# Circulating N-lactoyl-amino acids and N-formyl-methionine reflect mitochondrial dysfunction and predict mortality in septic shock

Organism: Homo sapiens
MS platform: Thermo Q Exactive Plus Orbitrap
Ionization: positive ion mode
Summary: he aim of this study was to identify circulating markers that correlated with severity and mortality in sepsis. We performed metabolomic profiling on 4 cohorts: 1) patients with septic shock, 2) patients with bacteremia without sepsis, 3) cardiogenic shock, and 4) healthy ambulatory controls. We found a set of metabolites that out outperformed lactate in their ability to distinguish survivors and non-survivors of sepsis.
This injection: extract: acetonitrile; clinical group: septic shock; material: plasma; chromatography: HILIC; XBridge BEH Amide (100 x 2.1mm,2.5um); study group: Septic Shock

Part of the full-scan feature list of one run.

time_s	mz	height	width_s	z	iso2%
317	213.123	1.0e5	12	-	-
317	136.037	9.9e4	6	-	-
317	194.102	9.6e4	14	-	-
317	309.130	9.6e4	5	-	-
317	116.107	8.7e4	19	-	-
317	72.044	8.6e4	14	-	-
317	208.118	8.5e4	6	-	-
317	221.042	6.8e4	10	-	-
317	172.097	5.9e4	7	-	-
318	245.161	1.1e6	6	1	-
318	169.036	9.7e5	5	-	-
318	215.139	8.3e5	20	1	-
318	267.120	7.3e5	6	-	-
318	212.999	7.0e5	6	-	-
318	88.076	5.2e5	54	-	-
318	592.317	4.6e5	5	1	-
318	388.074	4.2e5	7	-	-
318	381.027	3.5e5	5	-	-
318	120.066	3.4e5	7	-	-
318	432.142	3.3e5	6	-	-
318	110.071	3.0e5	6	-	-
318	396.039	3.0e5	7	-	-
318	202.068	3.0e5	8	-	-
318	228.098	2.9e5	5	-	-
318	432.063	2.2e5	7	-	-
318	403.009	2.1e5	5	-	-
318	208.100	2.1e5	5	-	-
318	307.026	1.8e5	7	-	-
318	270.121	1.6e5	5	-	-
318	304.157	1.4e5	8	-	-
318	124.039	1.1e5	27	-	-
318	214.068	1.0e5	5	-	-
318	287.100	9.7e4	7	-	-
318	285.119	9.2e4	5	-	-
318	225.112	6.6e4	5	-	-
318	243.123	5.8e4	5	-	-
320	295.129	1.2e6	5	1	-
320	233.063	8.5e5	6	-	-
320	102.055	8.5e5	6	-	-
320	346.222	8.3e5	6	1	-
320	265.105	7.8e5	6	-	-
320	134.081	7.3e5	7	-	-
320	267.109	6.6e5	5	-	-
320	255.084	4.1e5	4	-	-
320	632.312	1.9e5	5	-	-
320	226.155	1.7e5	7	-	-
320	216.098	9.3e4	8	-	-
321	161.092	1.1e6	5	-	-
321	119.073	1.0e6	5	-	-
321	117.066	8.5e5	6	1	-
321	548.291	5.3e5	5	1	-
321	344.206	5.0e5	8	1	-
321	230.186	3.1e5	10	-	-
321	93.065	2.5e5	5	-	-
321	281.079	2.2e5	5	-	-
321	279.048	2.1e5	11	-	-
321	283.094	1.2e5	5	-	-
321	307.080	1.1e5	7	-	-
321	99.067	6.2e4	6	-	-
322	219.026	1.0e6	5	-	-
322	225.047	5.3e5	5	-	-
322	504.265	5.0e5	4	-	-
322	375.098	1.8e5	7	-	-
322	160.108	1.5e5	5	-	-
322	159.076	1.3e5	6	-	-
323	129.066	1.0e6	5	-	-
323	230.175	3.6e5	5	-	-
324	186.053	5.7e5	6	-	-
324	120.966	3.2e5	12	-	-
324	283.062	2.3e5	5	-	-
324	162.899	2.1e5	7	-	-
324	234.840	1.7e5	6	-	-
324	278.830	1.5e5	7	-	-
324	146.118	1.5e5	7	-	-
324	152.022	1.2e5	5	-	-
324	314.845	1.2e5	6	-	-
324	226.972	7.3e4	6	-	-
326	267.110	6.9e5	15	1	-
326	179.982	4.8e5	5	-	-
326	557.079	3.7e5	5	-	-
326	198.053	3.1e5	5	-	-
326	263.002	2.7e5	9	-	-
326	474.764	2.6e5	7	-	-
326	114.893	2.4e5	17	-	-
326	200.068	2.4e5	5	-	-
326	279.110	2.1e5	7	-	-
326	191.982	1.7e5	5	-	-
326	218.042	1.5e5	6	-	-
326	138.931	1.3e5	6	-	-
326	317.923	1.3e5	14	-	-
326	158.040	1.2e5	14	-	-
326	414.762	1.2e5	7	-	-
327	112.896	1.1e6	13	-	-
327	184.073	6.3e5	6	-	-
327	510.740	1.8e5	8	-	-
327	150.919	1.1e5	14	-	-
327	534.785	9.3e4	6	-	-
327	258.980	7.4e4	5	-	-
328	374.809	7.6e5	16	-	-
328	86.096	6.9e5	23	-	-
328	256.982	5.4e5	11	-	-
328	804.671	4.5e5	6	-	-
328	428.795	4.2e5	7	-	-
328	318.918	4.1e5	10	-	-
328	638.737	3.9e5	6	-	-
328	766.711	3.9e5	13	-	-
328	274.909	3.8e5	9	-	-
328	610.850	3.8e5	6	-	-
328	570.761	3.8e5	6	-	-
328	668.735	3.5e5	9	-	-
328	706.694	3.3e5	6	-	-
328	376.806	3.0e5	16	-	-
328	611.030	3.0e5	5	-	-
328	708.692	2.9e5	5	-	-
328	612.809	2.8e5	7	-	-
328	768.714	2.5e5	10	-	-
328	814.723	2.4e5	5	-	-
328	670.736	2.2e5	9	-	-
328	86.909	2.2e5	15	-	-
328	169.961	2.1e5	9	-	-
328	356.855	2.1e5	14	-	-
328	815.721	2.1e5	5	-	-
328	572.760	2.0e5	8	-	-
328	526.772	2.0e5	8	-	-
328	686.727	2.0e5	7	-	-
328	308.849	1.8e5	12	-	-
328	634.760	1.7e5	15	-	-
328	214.084	1.6e5	5	-	-
328	454.832	1.6e5	6	-	-
328	786.696	1.4e5	6	-	-
328	123.920	1.3e5	15	-	-
328	639.728	1.3e5	12	-	-
328	614.807	1.1e5	6	-	-
328	434.829	1.0e5	5	-	-
328	552.808	9.4e4	6	-	-
328	534.823	8.7e4	5	-	-
328	632.802	8.6e4	9	-	-
329	486.837	1.2e6	9	1	47
329	822.778	1.2e6	5	1	54
329	530.826	1.1e6	10	1	52
329	532.844	1.1e6	6	1	-
329	180.871	1.0e6	16	-	-
329	630.822	1.0e6	6	-	-
329	862.713	9.7e5	6	1	69
329	220.901	8.5e5	10	-	-
329	414.897	7.9e5	8	-	-
329	434.867	7.5e5	10	-	-
329	584.814	7.0e5	9	-	-
329	960.690	6.9e5	6	-	-
329	472.785	6.8e5	15	-	-
329	194.905	6.7e5	14	-	-
329	630.780	5.2e5	15	-	-
329	513.053	5.0e5	6	-	-
329	962.690	4.9e5	6	-	-
329	166.951	4.9e5	12	-	-
329	276.850	4.7e5	16	-	-
329	388.860	4.5e5	12	-	-
329	84.911	4.4e5	17	-	-
329	608.717	4.3e5	6	-	-
329	512.874	4.1e5	7	-	-
329	920.755	4.0e5	5	-	-
329	336.872	3.9e5	14	-	-
329	736.714	3.7e5	6	-	-
329	376.825	3.7e5	8	-	-
329	716.746	3.6e5	5	-	-
329	294.879	3.6e5	14	-	-
329	687.726	3.4e5	5	-	-
329	618.770	3.3e5	5	-	-
329	121.923	3.3e5	16	-	-
329	586.812	3.2e5	7	-	-
329	922.754	3.2e5	5	-	-
329	728.801	3.1e5	6	-	-
329	474.783	3.1e5	16	-	-
329	737.710	3.1e5	6	-	-
329	532.805	2.9e5	15	-	-
329	806.671	2.8e5	8	-	-
329	632.782	2.8e5	6	-	-
329	138.934	2.7e5	10	-	-
329	735.716	2.7e5	5	-	-
329	695.784	2.6e5	8	1	51
329	785.702	2.6e5	6	-	-
329	416.855	2.5e5	9	-	-
329	588.750	2.5e5	6	-	-
329	432.851	2.3e5	12	-	-
329	624.749	2.3e5	7	-	-
329	474.802	2.3e5	10	-	-
329	514.832	2.3e5	7	-	-
329	94.933	2.3e5	15	-	-
329	670.757	2.3e5	7	-	-
329	902.647	2.2e5	6	-	-
329	610.716	2.2e5	8	-	-
329	637.739	2.1e5	5	-	-
329	617.770	2.1e5	5	-	-
329	722.725	2.0e5	8	-	-
329	826.775	2.0e5	5	-	-
329	416.894	1.9e5	10	-	-
329	222.899	1.9e5	7	-	-
329	534.804	1.9e5	9	-	-
329	124.923	1.9e5	16	-	-
329	236.903	1.8e5	12	-	-
